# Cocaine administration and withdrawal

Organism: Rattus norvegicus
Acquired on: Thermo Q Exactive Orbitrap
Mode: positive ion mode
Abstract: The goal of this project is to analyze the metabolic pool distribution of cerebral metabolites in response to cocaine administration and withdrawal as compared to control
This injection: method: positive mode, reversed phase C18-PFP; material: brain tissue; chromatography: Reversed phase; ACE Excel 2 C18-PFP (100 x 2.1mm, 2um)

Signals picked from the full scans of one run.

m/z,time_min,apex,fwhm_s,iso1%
739.7,2.78,8.0e4,4,27
642.7,2.78,7.4e4,2,-
493.4,2.78,3.8e4,4,-
435.4,2.78,3.6e4,2,-
517.2,2.78,3.0e4,2,-
591.1,2.78,2.9e4,2,-
776.5,2.78,2.5e4,2,-
763.5,2.78,2.4e4,9,-
653.0,2.78,2.2e4,4,-
701.6,2.78,2.2e4,7,-
739.9,2.79,5.9e4,2,-
429.1,2.79,5.3e4,2,-
714.4,2.79,5.0e4,3,-
619.6,2.79,4.8e4,3,-
707.7,2.79,2.9e4,4,-
512.4,2.79,2.7e4,3,-
530.7,2.79,2.4e4,7,-
451.2,2.79,2.2e4,7,-
725.5,2.79,2.2e4,2,72
819.0,2.79,5.8e4,2,-
371.2,2.79,5.5e4,2,-
394.2,2.79,5.3e4,4,-
393.4,2.79,4.1e4,2,-
665.1,2.79,3.9e4,4,-
505.1,2.79,3.4e4,3,-
459.1,2.79,3.1e4,2,-
454.3,2.79,3.0e4,4,-
511.2,2.79,2.7e4,5,-
523.9,2.79,2.2e4,3,-
869.2,2.79,2.2e4,2,-
229.1,2.79,2.1e4,3,-
340.2,2.80,6.5e4,3,-
491.6,2.80,5.8e4,2,-
522.0,2.80,5.6e4,3,42
820.4,2.80,3.8e4,1,47
430.3,2.80,3.7e4,2,-
982.6,2.80,3.3e4,3,-
563.8,2.80,2.8e4,5,-
794.2,2.80,2.6e4,2,-
301.1,2.80,2.5e4,4,-
